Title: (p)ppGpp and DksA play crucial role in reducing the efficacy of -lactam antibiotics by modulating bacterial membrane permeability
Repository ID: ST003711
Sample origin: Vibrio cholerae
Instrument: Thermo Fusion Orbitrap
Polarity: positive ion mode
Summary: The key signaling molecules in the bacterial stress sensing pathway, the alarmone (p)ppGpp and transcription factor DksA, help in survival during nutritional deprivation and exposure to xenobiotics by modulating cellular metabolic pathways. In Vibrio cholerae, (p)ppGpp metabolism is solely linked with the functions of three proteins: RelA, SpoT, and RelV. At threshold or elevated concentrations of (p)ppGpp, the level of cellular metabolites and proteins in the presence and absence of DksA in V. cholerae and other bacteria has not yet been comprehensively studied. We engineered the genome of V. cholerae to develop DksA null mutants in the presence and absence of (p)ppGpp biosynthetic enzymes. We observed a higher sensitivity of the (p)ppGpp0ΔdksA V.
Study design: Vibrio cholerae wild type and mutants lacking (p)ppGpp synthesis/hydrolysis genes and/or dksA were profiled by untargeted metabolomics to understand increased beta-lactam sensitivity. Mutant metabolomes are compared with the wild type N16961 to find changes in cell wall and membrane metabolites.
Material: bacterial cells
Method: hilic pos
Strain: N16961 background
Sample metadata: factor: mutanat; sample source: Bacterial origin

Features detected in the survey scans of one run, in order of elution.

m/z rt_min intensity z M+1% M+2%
222.8997 7.06 9.3e4 - - -
114.8928 7.06 8.4e4 - - -
218.9433 7.09 2.4e6 - - -
316.9204 7.09 2.1e6 - - -
160.9015 7.09 8.2e5 - - -
414.8973 7.09 6.3e5 - - -
274.9097 7.09 4.6e5 - - -
220.9413 7.09 3.7e5 - - -
356.8554 7.09 2.6e5 - - -
512.8743 7.09 1.9e5 - - -
314.8449 7.09 1.5e5 - - -
284.9725 7.12 5.4e6 - - -
202.9693 7.12 2.7e6 - - -
300.9463 7.12 2.4e6 - - -
144.9275 7.12 1.2e6 - - -
242.9618 7.12 8.7e5 - - -
120.9663 7.12 6.5e5 - - -
270.9567 7.12 5.2e5 - - -
398.9237 7.12 4.4e5 - - -
78.9558 7.12 2.0e5 - - -
204.9674 7.12 2.0e5 - - -
366.9755 7.15 2.1e6 - - -
612.9845 7.15 3.7e5 - - -
480.9269 7.15 2.8e5 - - -
694.9877 7.15 1.7e5 - - -
718.9489 7.15 1.7e5 - - -
800.9518 7.15 9.9e4 - - -
710.9617 7.15 8.3e4 - - -
250.9491 7.18 4.9e5 - - -
332.9522 7.18 3.6e5 - - -
562.9299 7.18 2.8e5 1 11 -
496.9583 7.18 2.7e5 - - -
90.9768 7.18 2.3e5 - - -
622.9513 7.18 2.0e5 - - -
704.9545 7.18 1.7e5 1 15 -
540.9481 7.18 1.6e5 - - -
414.9554 7.18 1.5e5 - - -
458.9450 7.18 1.2e5 - - -
376.9421 7.18 1.2e5 - - -
212.9723 7.18 1.2e5 - - -
603.9315 7.18 1.1e5 - - -
518.9662 7.18 1.1e5 - - -
246.9511 7.18 1.1e5 - - -
350.9185 7.18 9.6e4 - - -
240.9673 7.18 8.5e4 - - -
210.9566 7.18 8.5e4 - - -
80.9480 7.18 7.8e4 - - -
268.9155 7.18 7.2e4 - - -
104.9924 7.21 1.3e7 1 2 -
226.9879 7.21 3.0e6 1 4 1
172.9798 7.21 5.1e5 - - -
644.9330 7.21 3.7e5 1 13 -
726.9362 7.21 3.4e5 1 14 -
244.9540 7.21 3.4e5 - - -
509.9480 7.21 2.9e5 - - -
550.9495 7.21 2.6e5 - - -
408.9602 7.21 1.7e5 - - -
442.9503 7.21 1.6e5 - - -
278.9441 7.21 1.6e5 - - -
685.9346 7.21 1.3e5 - - -
531.9610 7.21 1.3e5 - - -
786.9576 7.21 1.3e5 1 27 -
144.9849 7.21 1.1e5 - - -
767.9376 7.21 1.1e5 - - -
674.4560 7.21 8.6e4 - - -
849.9407 7.21 8.3e4 - - -
678.9305 7.21 8.1e4 - - -
555.9675 7.21 7.6e4 - - -
514.9249 7.21 7.4e4 - - -
268.9427 7.21 6.9e4 - - -
748.9495 7.21 6.8e4 - - -
551.4513 7.21 6.7e4 - - -
596.9272 7.21 6.6e4 - - -
842.9356 7.21 6.4e4 - - -
760.9329 7.21 6.3e4 - - -
808.9392 7.24 3.5e5 1 16 -
714.9556 7.24 3.0e5 - - -
591.9511 7.24 2.9e5 - - -
632.9524 7.24 2.7e5 - - -
837.9604 7.24 2.1e5 - - -
572.9649 7.24 2.0e5 - - -
578.9614 7.24 2.0e5 - - -
654.9677 7.24 1.7e5 - - -
890.9423 7.24 1.7e5 1 23 -
326.9571 7.24 1.5e5 - - -
695.9671 7.24 1.4e5 - - -
468.9464 7.24 1.3e5 2 29 -
613.9639 7.24 1.2e5 - - -
919.9636 7.24 1.0e5 - - -
715.4576 7.24 9.5e4 - - -
756.4589 7.24 9.1e4 2 49 -
972.9458 7.24 8.7e4 - - -
707.9487 7.24 7.9e4 - - -
592.4524 7.24 6.5e4 - - -
292.9597 7.26 3.5e6 1 6 -
254.9829 7.26 2.9e6 1 6 1
374.9628 7.26 2.7e6 1 7 2
673.9539 7.26 2.8e5 1 11 -
472.9971 7.26 2.3e5 1 12 -
688.9593 7.26 2.3e5 1 19 -
755.9573 7.26 2.2e5 1 20 -
524.9533 7.26 2.0e5 1 14 29
796.9586 7.26 1.9e5 1 18 -
770.9623 7.26 1.9e5 1 19 22
621.4736 7.26 1.9e5 - - -
785.4797 7.26 1.7e5 - - -
878.9620 7.26 1.6e5 1 22 -
490.9631 7.26 1.5e5 - - -
390.9940 7.26 1.5e5 - - -
360.9470 7.26 1.4e5 - - -
960.9651 7.26 8.5e4 - - -
950.9639 7.26 8.4e4 - - -
838.4619 7.26 7.1e4 - - -
268.9986 7.29 4.1e7 1 7 1
186.9954 7.29 2.1e7 1 4 1
538.9689 7.29 3.5e6 1 11 2
620.9718 7.29 2.8e6 1 12 -
702.9747 7.29 2.4e6 1 17 4
456.9658 7.29 2.3e6 1 10 2
418.9890 7.29 1.3e6 1 10 -
336.9859 7.29 1.2e6 1 8 2
579.9704 7.29 7.3e5 1 11 -
497.9674 7.29 6.3e5 1 8 -
661.9733 7.29 6.2e5 - - -
516.9869 7.29 4.8e5 1 14 -
601.9834 7.29 2.8e5 2 36 -
539.4706 7.29 2.3e5 - - -
606.9563 7.29 2.3e5 1 14 16
580.4722 7.29 2.2e5 2 35 -
703.4765 7.29 2.2e5 - - -
907.9827 7.29 2.0e5 - - -
662.4751 7.29 1.9e5 - - -
736.9701 7.29 1.7e5 1 16 -
498.4691 7.29 1.6e5 2 32 -
852.9655 7.29 1.4e5 1 25 -
818.9729 7.29 1.4e5 1 18 -
900.9763 7.29 7.9e4 - - -
934.9687 7.29 7.4e4 - - -
797.4605 7.29 7.4e4 - - -
744.9795 7.29 7.4e4 - - -
859.9735 7.29 7.2e4 - - -
725.4895 7.29 6.8e4 - - -
637.9712 7.29 6.7e4 1 43 -
719.9753 7.29 6.6e4 1 35 -
351.0017 7.32 2.1e7 - - -
784.9778 7.32 1.7e6 1 17 -
500.9919 7.32 1.1e6 - - -
582.9951 7.32 9.2e5 1 14 -
664.9980 7.32 7.4e5 - - -
825.9796 7.32 3.5e5 - - -
519.9804 7.32 2.9e5 - - -
765.9894 7.32 2.0e5 - - -
777.9704 7.32 9.8e4 - - -
908.4848 7.32 9.5e4 - - -
748.0044 7.32 9.5e4 - - -
561.4835 7.35 9.8e4 - - -
993.0107 7.38 1.4e5 - - -
486.4885 7.38 1.1e5 - - -
631.5066 7.38 7.7e4 - - -
520.4822 7.38 7.5e4 2 45 -
267.8301 7.38 6.6e4 - - -
352.0049 7.41 1.8e6 1 19 2
527.4899 7.41 7.3e5 - - -
724.9880 7.41 2.3e5 - - -
501.9954 7.41 1.2e5 1 24 -
672.5078 7.41 9.3e4 2 45 -
268.9465 7.41 8.4e4 - - -
786.9827 7.41 8.3e4 - - -
807.4929 7.41 7.9e4 - - -
826.9820 7.41 7.0e4 - - -
270.1746 7.41 6.4e4 - - -
433.0048 7.44 1.9e7 1 12 2
515.0079 7.44 1.5e7 1 13 3
597.0109 7.44 1.2e7 1 15 3
679.0138 7.44 9.3e6 1 17 4
761.0166 7.44 6.1e6 1 19 4
843.0195 7.44 3.9e6 1 20 5
567.9898 7.44 2.9e6 1 9 -
526.9882 7.44 2.9e6 1 8 -
649.9926 7.44 1.8e6 1 11 -
866.9810 7.44 1.1e6 1 21 6
650.4944 7.44 6.3e5 1 6 -
609.4930 7.44 6.0e5 1 7 -
747.0012 7.44 5.9e5 - - -
948.9844 7.44 5.4e5 1 24 5
743.9764 7.44 5.1e5 - - -
691.4959 7.44 5.1e5 1 10 -
732.4976 7.44 4.6e5 1 9 -
829.0042 7.44 4.2e5 1 23 -
560.9820 7.44 3.4e5 - - -
642.9848 7.44 2.6e5 - - -
911.0076 7.44 2.6e5 1 23 -
683.9866 7.44 2.6e5 2 43 -
754.0090 7.44 2.2e5 1 18 -
795.0106 7.44 2.0e5 - - -
744.4782 7.44 2.0e5 - - -
806.9911 7.44 1.8e5 - - -
896.5039 7.44 1.6e5 1 15 -
847.9928 7.44 1.5e5 - - -
867.4827 7.44 1.2e5 - - -
989.9863 7.44 1.0e5 - - -
467.1022 7.44 6.9e4 1 32 -
707.9919 7.44 6.3e4 - - -
608.9912 7.47 2.2e6 1 10 -
925.0228 7.47 1.9e6 1 25 6
690.9941 7.47 1.5e6 1 12 -
731.9957 7.47 1.2e6 1 12 -
720.0151 7.47 1.2e6 1 11 -
638.0121 7.47 1.1e6 1 14 -
772.9973 7.47 9.2e5 1 14 -
802.0182 7.47 8.4e5 2 53 -
568.4914 7.47 8.0e5 - - -
813.9990 7.47 7.3e5 1 18 -
485.9867 7.47 5.5e5 1 8 -
855.0004 7.47 5.2e5 1 18 -
884.0216 7.47 5.0e5 - - -
720.5170 7.47 4.9e5 1 10 -
679.5153 7.47 4.4e5 - - -
761.5185 7.47 4.2e5 1 8 -
297.2400 7.47 4.0e5 1 18 -
773.4991 7.47 3.6e5 - - -
896.0023 7.47 3.4e5 1 17 -
814.5006 7.47 2.8e5 1 10 -
713.0074 7.47 2.8e5 2 47 -
843.5216 7.47 2.8e5 - - -
672.0058 7.47 2.5e5 1 17 -
855.5023 7.47 2.5e5 - - -
937.0039 7.47 2.5e5 1 21 -
631.0044 7.47 2.1e5 - - -
884.5233 7.47 2.1e5 1 15 -
283.2244 7.47 2.0e5 1 19 -
966.0250 7.47 1.9e5 2 60 -
597.5124 7.47 1.9e5 - - -
836.0122 7.47 1.7e5 1 20 -
556.0093 7.47 1.6e5 2 33 -
978.0054 7.47 1.5e5 2 64 -
666.0017 7.47 1.4e5 - - -
937.5056 7.47 1.3e5 - - -
877.0137 7.47 1.3e5 2 63 -
888.9945 7.47 1.1e5 1 25 -
918.0158 7.47 1.0e5 1 30 -
929.9959 7.47 9.7e4 2 58 -
754.5108 7.47 9.7e4 - - -
795.5121 7.47 9.1e4 - - -
959.0174 7.47 8.9e4 - - -
643.4866 7.47 8.8e4 - - -
766.4911 7.47 8.5e4 - - -
836.5143 7.47 7.5e4 - - -
848.4944 7.47 6.9e4 - - -
638.5139 7.50 3.3e5 2 45 -
925.5251 7.50 1.5e5 - - -
826.4813 7.50 1.3e5 - - -
590.0030 7.50 8.2e4 2 38 -
657.9795 7.53 1.8e5 - - -
769.0035 7.53 9.5e4 - - -
810.0054 7.53 8.8e4 - - -
662.9767 7.53 7.5e4 - - -
687.0006 7.53 7.0e4 - - -
284.9724 7.56 2.8e6 1 7 8
366.9755 7.56 1.9e6 1 9 6
448.9785 7.56 1.4e6 1 10 7
530.9815 7.56 9.1e5 1 13 -
612.9845 7.56 5.3e5 1 17 -
694.9876 7.56 3.8e5 - - -
575.9766 7.56 3.6e5 - - -
616.9781 7.56 2.7e5 - - -
534.9751 7.56 2.6e5 - - -
776.9910 7.56 2.4e5 - - -
554.9427 7.56 2.4e5 - - -
636.9457 7.56 2.2e5 - - -
546.9557 7.56 2.2e5 - - -
710.9619 7.56 1.7e5 - - -
628.9590 7.56 1.6e5 - - -
270.9566 7.56 1.5e5 - - -
669.9603 7.56 1.5e5 - - -
587.9572 7.56 1.4e5 - - -
858.9939 7.56 1.4e5 - - -
800.9522 7.56 1.3e5 - - -
751.9628 7.56 1.1e5 - - -
660.9646 7.56 9.8e4 - - -
940.9969 7.56 8.9e4 - - -
882.9552 7.56 8.4e4 - - -
352.9598 7.56 8.1e4 - - -
434.9629 7.56 7.9e4 - - -
128.9536 7.58 3.2e6 1 1 -
202.9693 7.58 9.4e5 - - -
250.9491 7.58 6.6e5 - - -
332.9522 7.58 4.5e5 - - -
308.9336 7.58 3.8e5 - - -
242.9618 7.58 3.8e5 - - -
398.9240 7.58 3.7e5 - - -
562.9299 7.58 3.5e5 - - -
480.9270 7.58 3.5e5 - - -
316.9209 7.58 2.7e5 - - -
390.9366 7.58 2.6e5 - - -
540.9481 7.58 2.2e5 - - -
472.9398 7.58 1.8e5 - - -
414.9553 7.58 1.8e5 - - -
376.9421 7.58 1.8e5 - - -
120.9663 7.58 1.7e5 - - -
458.9449 7.58 1.5e5 - - -
300.9463 7.58 1.2e5 - - -
210.9566 7.58 1.2e5 - - -
518.9662 7.58 1.1e5 - - -
382.9493 7.58 8.1e4 - - -
204.9674 7.58 6.6e4 - - -
144.9276 7.61 4.7e5 - - -
234.9178 7.61 2.7e5 - - -
274.9103 7.61 1.7e5 - - -
168.9460 7.61 1.6e5 - - -
266.9231 7.61 9.4e4 - - -
318.9001 7.61 8.4e4 - - -
218.9433 7.61 7.4e4 - - -
340.8821 7.61 6.3e4 - - -
250.8917 7.64 1.1e5 - - -
292.8764 7.64 7.6e4 - - -
184.9200 7.64 7.5e4 - - -
78.9558 7.67 7.5e4 - - -
136.9402 7.67 6.4e4 - - -
136.0618 7.79 6.6e4 - - -
393.2861 7.91 7.5e4 1 22 -
160.9014 7.97 1.4e5 - - -
147.1130 8.50 6.9e5 1 8 -
102.0915 8.50 1.5e5 1 5 -
72.0809 8.50 1.2e5 - - -
89.1075 8.50 8.1e4 - - -
130.0864 8.53 2.2e5 1 8 -
84.0809 8.53 1.1e5 - - -
175.1191 8.59 1.1e6 1 7 -
130.0976 8.62 4.5e5 1 6 -
127.0979 8.62 2.1e5 1 7 -
112.0870 8.62 8.3e4 - - -
232.1656 8.65 1.1e5 1 12 -
193.1434 9.74 1.0e5 - - -
80.0496 11.81 1.2e5 - - -
140.0020 13.41 8.5e4 - - -
174.1601 14.68 2.5e5 - - -
121.0860 14.74 9.0e4 - - -
117.0911 15.09 7.7e4 - - -
200.0230 16.63 6.5e4 - - -
297.1688 17.10 1.9e5 1 13 8
259.2129 17.10 1.3e5 1 15 -
114.0916 17.52 6.2e5 - - -
139.1118 17.52 9.7e4 - - -
462.1469 17.58 1.2e6 1 29 -
445.1202 17.58 1.0e5 - - -
117.0911 17.75 6.6e4 - - -
465.1424 17.84 6.3e4 - - -
163.1329 17.96 6.6e4 - - -
304.2483 18.20 8.6e4 - - -
175.1635 18.20 7.7e4 - - -
174.1603 18.28 8.2e5 - - -
419.3157 18.28 1.1e5 - - -
464.1431 18.31 2.5e5 - - -
200.0230 18.67 6.4e4 - - -
163.1329 18.70 6.4e4 - - -
122.0813 18.88 6.6e4 - - -
193.1434 19.35 1.0e5 - - -
276.1958 19.56 8.4e4 1 19 -
570.4577 19.59 1.4e5 1 28 -
614.4839 19.59 1.0e5 1 35 -
512.4159 19.59 9.3e4 1 28 -
658.5100 19.59 8.6e4 1 28 -
556.4420 19.59 8.1e4 1 32 -
343.2955 19.59 7.1e4 1 22 -
600.4683 19.59 6.4e4 1 29 -
279.1591 19.62 3.0e5 1 18 -
526.4314 19.62 1.5e5 1 33 -
482.4052 19.62 1.4e5 1 26 -
438.3790 19.62 1.2e5 1 25 -
149.0234 19.62 1.1e5 1 10 -
317.1150 19.62 9.3e4 1 16 -
468.3896 19.62 7.8e4 1 27 -
540.4471 19.62 7.7e4 1 27 -
496.4208 19.62 7.1e4 1 25 -
452.3946 19.62 6.4e4 1 27 -
584.4734 19.62 6.4e4 1 31 -
297.0583 19.68 3.4e5 1 11 19
344.2657 19.68 2.2e5 - - -
391.2844 19.68 1.5e5 1 20 -
116.0529 19.68 1.2e5 - - -
356.3524 19.68 7.2e4 1 22 -
338.3418 19.68 6.4e4 1 24 -
371.3157 19.71 1.3e5 1 26 -
176.8753 19.91 1.2e5 - - -
680.4803 19.94 2.1e5 1 45 11
721.5069 19.94 6.9e4 1 56 18
195.1856 19.94 6.5e4 1 14 -
663.4538 19.97 8.3e4 1 49 11
532.4396 20.00 2.4e5 1 36 6
553.3689 20.00 1.5e5 1 33 11
242.2844 20.30 1.3e6 1 17 1
584.9330 20.74 9.8e4 1 38 -
130.1591 20.86 6.6e4 1 9 -
584.9331 21.51 1.1e5 1 41 16
626.9437 21.51 7.8e4 1 54 -
